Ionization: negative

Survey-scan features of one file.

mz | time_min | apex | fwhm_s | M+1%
1133.870 | 16.07 | 7.4e1 | 24 | -
451.332 | 16.14 | 8.1e1 | 4 | -
1119.858 | 16.19 | 1.0e2 | 22 | -
199.855 | 16.22 | 1.1e2 | 22 | -
655.514 | 16.23 | 1.9e2 | 13 | 51
1120.884 | 16.24 | 9.5e1 | 7 | -
200.862 | 16.24 | 1.7e2 | 70 | -
451.343 | 16.25 | 1.0e2 | 8 | -
979.784 | 16.25 | 7.7e1 | 10 | -
627.451 | 16.33 | 1.1e2 | 4 | -
451.340 | 16.33 | 1.1e2 | 6 | -
966.814 | 16.34 | 9.0e1 | 14 | -
465.344 | 16.35 | 9.6e1 | 27 | -
451.331 | 16.37 | 1.0e2 | 7 | -
683.510 | 16.40 | 1.5e3 | 12 | 49
1119.870 | 16.41 | 1.5e2 | 21 | -
423.331 | 16.45 | 2.1e2 | 4 | 37
495.322 | 16.46 | 1.7e2 | 4 | 36
979.794 | 16.51 | 1.0e2 | 5 | 70
613.471 | 16.56 | 1.3e2 | 5 | -
572.432 | 16.57 | 3.0e3 | 16 | 42
613.465 | 16.57 | 1.3e2 | 10 | -
451.320 | 16.60 | 2.4e3 | 4 | -
452.329 | 16.60 | 9.4e2 | 4 | 23
711.507 | 16.63 | 1.3e2 | 11 | 53
467.358 | 16.63 | 2.7e2 | 4 | 36
845.613 | 16.67 | 8.5e1 | 19 | 60
669.507 | 16.68 | 8.5e1 | 7 | -
845.630 | 16.70 | 7.4e1 | 4 | -
669.517 | 16.76 | 7.8e1 | 9 | -
952.798 | 16.80 | 1.1e2 | 15 | -
805.619 | 16.84 | 8.1e1 | 4 | -
574.439 | 16.84 | 7.6e1 | 8 | -
671.514 | 16.85 | 1.0e2 | 7 | 49
997.811 | 16.85 | 9.8e1 | 8 | 69
901.683 | 16.86 | 6.2e2 | 23 | 69
887.699 | 16.86 | 2.7e2 | 27 | 70
981.798 | 16.87 | 1.1e2 | 7 | 44
915.690 | 16.87 | 8.5e1 | 3 | -
452.331 | 16.89 | 1.5e2 | 6 | -
985.805 | 16.89 | 7.3e1 | 7 | 76
437.345 | 16.92 | 1.2e3 | 4 | 38
697.520 | 16.92 | 2.0e2 | 4 | 50
1047.792 | 16.92 | 1.1e2 | 13 | -
903.683 | 16.94 | 1.5e2 | 6 | -
669.513 | 16.94 | 1.1e2 | 9 | -
1107.869 | 16.94 | 1.1e2 | 6 | -
1136.874 | 16.95 | 1.2e2 | 16 | -
698.517 | 16.96 | 1.0e2 | 4 | -
791.505 | 17.00 | 3.7e2 | 4 | 49
679.409 | 17.00 | 7.6e1 | 3 | -
112.988 | 17.03 | 1.3e2 | 104 | -
571.387 | 17.03 | 1.3e2 | 4 | -
670.522 | 17.03 | 8.3e1 | 14 | -
1147.869 | 17.04 | 1.6e2 | 56 | 82
981.793 | 17.04 | 1.4e2 | 36 | 38
698.507 | 17.04 | 1.1e2 | 5 | -
805.627 | 17.04 | 1.0e2 | 27 | -
916.697 | 17.04 | 9.7e1 | 6 | 65
1133.865 | 17.05 | 7.5e2 | 64 | 82
980.796 | 17.05 | 2.8e2 | 41 | 49
684.512 | 17.05 | 1.8e2 | 7 | 46
1047.792 | 17.05 | 1.4e2 | 48 | 77
815.606 | 17.05 | 1.2e2 | 8 | 57
1033.785 | 17.05 | 1.0e2 | 12 | 91
873.679 | 17.05 | 1.0e2 | 16 | 78
1161.868 | 17.05 | 7.5e1 | 4 | 77
1105.862 | 17.06 | 3.2e2 | 26 | -
951.789 | 17.06 | 2.4e2 | 62 | 77
585.369 | 17.06 | 2.1e2 | 3 | 45
997.808 | 17.06 | 1.3e2 | 10 | 82
1048.791 | 17.06 | 1.1e2 | 34 | 102
1117.867 | 17.06 | 7.9e1 | 7 | -
1103.839 | 17.06 | 7.4e1 | 7 | 78
465.326 | 17.07 | 3.8e3 | 2 | -
466.342 | 17.07 | 1.8e3 | 4 | 27
1091.851 | 17.07 | 1.7e2 | 23 | 71
915.687 | 17.07 | 1.4e2 | 17 | -
1089.839 | 17.07 | 1.2e2 | 40 | 84
565.269 | 17.07 | 1.1e2 | 3 | -
985.803 | 17.07 | 1.0e2 | 13 | 60
452.416 | 17.07 | 1.0e2 | 3 | -
479.320 | 17.09 | 1.2e3 | 3 | 41
699.509 | 17.12 | 2.9e2 | 7 | 54
701.526 | 17.12 | 7.9e1 | 4 | -
1090.849 | 17.14 | 9.3e1 | 4 | -
698.529 | 17.15 | 1.9e2 | 8 | -
1148.862 | 17.15 | 1.1e2 | 6 | -
585.386 | 17.16 | 8.0e1 | 3 | -
571.385 | 17.17 | 1.6e2 | 4 | -
481.339 | 17.18 | 1.6e2 | 6 | 38
1123.878 | 17.18 | 8.5e1 | 15 | -
451.354 | 17.20 | 1.5e3 | 4 | 39
599.386 | 17.20 | 1.0e2 | 4 | -
1033.779 | 17.21 | 1.1e2 | 23 | -
557.403 | 17.23 | 7.5e1 | 2 | -
1137.849 | 17.23 | 7.4e1 | 4 | -
997.804 | 17.24 | 1.3e2 | 24 | -
1090.834 | 17.24 | 8.9e1 | 15 | -
1090.851 | 17.25 | 8.3e1 | 6 | -
452.354 | 17.29 | 1.6e2 | 8 | -
1149.863 | 17.30 | 8.1e1 | 5 | -
1123.878 | 17.31 | 8.9e1 | 8 | -
669.529 | 17.32 | 1.7e3 | 8 | 49
769.457 | 17.33 | 8.6e1 | 9 | 59
901.685 | 17.35 | 1.3e2 | 26 | -
527.453 | 17.36 | 1.8e2 | 9 | -
1034.790 | 17.38 | 8.7e1 | 27 | -
1107.870 | 17.39 | 1.6e2 | 26 | -
684.519 | 17.39 | 1.3e2 | 22 | 52
1103.860 | 17.39 | 7.9e1 | 5 | -
1149.875 | 17.40 | 9.1e1 | 35 | -
1117.863 | 17.40 | 8.2e1 | 16 | -
1034.776 | 17.41 | 9.4e1 | 7 | 65
100.934 | 17.42 | 3.0e2 | 172 | -
1048.802 | 17.43 | 1.0e2 | 6 | -
452.350 | 17.44 | 1.2e2 | 5 | -
134.898 | 17.44 | 8.0e1 | 34 | -
697.519 | 17.45 | 4.5e2 | 9 | 52
915.690 | 17.45 | 9.2e1 | 11 | -
1148.884 | 17.46 | 8.8e1 | 4 | -
845.625 | 17.46 | 8.5e1 | 5 | 56
1123.872 | 17.47 | 8.6e1 | 6 | -
819.540 | 17.50 | 1.5e2 | 3 | -
845.609 | 17.50 | 7.6e1 | 14 | -
1135.870 | 17.50 | 3.0e2 | 33 | -
1122.879 | 17.50 | 1.9e2 | 44 | -
1048.788 | 17.50 | 9.9e1 | 20 | -
1103.850 | 17.52 | 7.7e1 | 8 | -
1089.831 | 17.53 | 1.0e2 | 8 | -
1148.864 | 17.53 | 9.4e1 | 4 | -
1048.808 | 17.54 | 1.0e2 | 4 | -
1137.861 | 17.54 | 8.6e1 | 13 | -
465.357 | 17.55 | 4.5e2 | 2 | 36
998.814 | 17.60 | 1.1e2 | 9 | -
214.840 | 17.60 | 8.3e1 | 7 | -
114.939 | 17.61 | 2.7e2 | 7 | -
203.874 | 17.61 | 1.4e2 | 6 | -
205.873 | 17.61 | 1.4e2 | 5 | -
669.499 | 17.63 | 1.2e3 | 6 | 52
998.816 | 17.63 | 1.1e2 | 11 | -
1141.857 | 17.63 | 8.4e1 | 16 | -
966.809 | 17.65 | 3.6e2 | 60 | -
685.525 | 17.66 | 3.2e2 | 8 | 55
952.791 | 17.66 | 1.9e2 | 37 | -
985.805 | 17.66 | 8.3e1 | 8 | 77
1092.856 | 17.67 | 1.6e2 | 13 | -
1123.863 | 17.67 | 7.8e1 | 5 | -
967.809 | 17.67 | 1.6e2 | 57 | -
965.806 | 17.68 | 4.8e2 | 63 | -
979.789 | 17.68 | 4.1e2 | 60 | -
885.688 | 17.68 | 3.1e2 | 6 | 67
572.438 | 17.68 | 2.7e2 | 21 | -
915.672 | 17.68 | 2.5e2 | 11 | 73
1089.838 | 17.68 | 1.0e2 | 12 | -
1119.872 | 17.69 | 1.5e3 | 48 | 84
1106.868 | 17.69 | 3.1e2 | 50 | 56
1091.851 | 17.69 | 2.2e2 | 41 | -
997.811 | 17.69 | 1.4e2 | 19 | -
999.814 | 17.69 | 9.7e1 | 5 | -
1118.862 | 17.69 | 8.1e1 | 14 | -
1103.857 | 17.69 | 8.1e1 | 8 | -
1034.777 | 17.69 | 7.8e1 | 11 | -
1141.876 | 17.69 | 7.4e1 | 4 | -
981.794 | 17.70 | 1.5e2 | 17 | -
1064.801 | 17.70 | 9.5e1 | 11 | -
529.431 | 17.71 | 5.5e2 | 7 | 38
805.629 | 17.71 | 1.1e2 | 41 | -
684.512 | 17.71 | 1.1e2 | 16 | -
1050.798 | 17.71 | 9.2e1 | 11 | -
1093.857 | 17.71 | 7.9e1 | 28 | -
885.683 | 17.72 | 3.0e2 | 8 | 71
917.673 | 17.72 | 1.3e2 | 3 | -
902.695 | 17.72 | 8.1e1 | 8 | -
1161.873 | 17.72 | 7.7e1 | 16 | -
647.421 | 17.73 | 8.5e1 | 3 | -
1105.863 | 17.74 | 3.9e2 | 35 | -
1122.884 | 17.74 | 2.2e2 | 18 | -
719.476 | 17.74 | 2.0e2 | 5 | 49
1049.801 | 17.74 | 1.2e2 | 31 | -
1063.804 | 17.74 | 1.1e2 | 10 | -
985.803 | 17.74 | 8.4e1 | 6 | 82
1103.848 | 17.74 | 7.6e1 | 5 | -
813.416 | 17.74 | 7.3e1 | 4 | -
697.488 | 17.75 | 2.7e3 | 5 | 49
980.792 | 17.75 | 2.7e2 | 22 | -
797.416 | 17.75 | 2.2e2 | 5 | 61
888.679 | 17.75 | 1.3e2 | 11 | -
1033.788 | 17.75 | 8.9e1 | 6 | -
1147.864 | 17.76 | 1.2e2 | 4 | 87
999.815 | 17.76 | 7.9e1 | 3 | -
1090.837 | 17.77 | 9.4e1 | 18 | -
613.435 | 17.78 | 2.6e2 | 7 | 54
805.620 | 17.78 | 1.1e2 | 6 | -
655.514 | 17.78 | 7.3e1 | 3 | -
871.670 | 17.79 | 1.0e2 | 6 | -
190.931 | 17.82 | 8.3e2 | 3 | -
198.927 | 17.82 | 6.6e2 | 2 | -
578.721 | 17.82 | 2.3e2 | 3 | -
576.717 | 17.82 | 2.2e2 | 2 | -
387.799 | 17.82 | 1.9e2 | 2 | -
344.863 | 17.82 | 1.7e2 | 2 | -
572.717 | 17.82 | 1.5e2 | 3 | -
494.787 | 17.82 | 1.4e2 | 2 | -
697.647 | 17.82 | 1.4e2 | 3 | -
1034.442 | 17.82 | 1.2e2 | 2 | -
664.650 | 17.82 | 1.0e2 | 2 | -
583.712 | 17.82 | 9.7e1 | 3 | -
850.545 | 17.82 | 9.1e1 | 2 | -
461.792 | 17.83 | 1.9e2 | 3 | 43
566.717 | 17.83 | 1.7e2 | 2 | -
504.729 | 17.83 | 1.4e2 | 4 | -
157.935 | 17.83 | 1.1e2 | 2 | -
878.523 | 17.83 | 1.1e2 | 3 | -
525.714 | 17.83 | 8.5e1 | 4 | -
611.716 | 17.83 | 3.1e2 | 4 | -
420.790 | 17.83 | 2.4e2 | 3 | -
609.697 | 17.83 | 1.8e2 | 3 | -
180.903 | 17.83 | 1.8e2 | 4 | -
347.803 | 17.83 | 1.3e2 | 4 | -
218.876 | 17.83 | 1.2e2 | 4 | -
102.950 | 17.84 | 3.7e2 | 4 | -
146.942 | 17.84 | 3.4e2 | 4 | -
263.871 | 17.84 | 2.3e2 | 4 | -
537.722 | 17.84 | 1.8e2 | 3 | -
218.873 | 17.84 | 1.7e2 | 5 | -
376.800 | 17.84 | 7.4e1 | 5 | -
307.862 | 17.85 | 2.2e2 | 4 | -
173.876 | 17.85 | 1.5e2 | 3 | -
128.883 | 17.88 | 8.0e1 | 3 | -
160.843 | 17.89 | 5.5e2 | 2 | -
125.876 | 17.89 | 2.1e2 | 3 | -
126.885 | 17.89 | 1.5e2 | 3 | -
141.872 | 17.89 | 1.3e2 | 3 | -
122.897 | 17.90 | 9.4e1 | 3 | -
297.835 | 17.90 | 7.8e1 | 9 | -
116.932 | 17.91 | 9.4e1 | 6 | -
654.653 | 17.94 | 7.9e1 | 7 | -
615.714 | 17.94 | 8.7e1 | 3 | 22
611.704 | 17.94 | 7.3e1 | 4 | -
307.862 | 17.96 | 1.8e2 | 11 | 14
352.856 | 17.96 | 1.2e2 | 7 | -
716.642 | 17.96 | 8.8e1 | 12 | -
174.882 | 17.97 | 7.9e1 | 19 | -
263.872 | 17.99 | 1.8e2 | 18 | -
352.861 | 17.99 | 1.1e2 | 5 | -
102.951 | 18.00 | 2.2e2 | 16 | -
570.717 | 18.00 | 1.6e2 | 9 | 21
217.865 | 18.00 | 1.3e2 | 14 | -
469.784 | 18.00 | 9.4e1 | 16 | -
336.861 | 18.00 | 8.9e1 | 11 | -
190.932 | 18.00 | 2.6e2 | 12 | 7
453.792 | 18.00 | 1.2e2 | 7 | 24
671.649 | 18.02 | 7.9e1 | 10 | -
615.709 | 18.02 | 7.5e1 | 5 | -
570.711 | 18.08 | 1.0e2 | 4 | -
263.870 | 18.23 | 7.6e1 | 11 | -
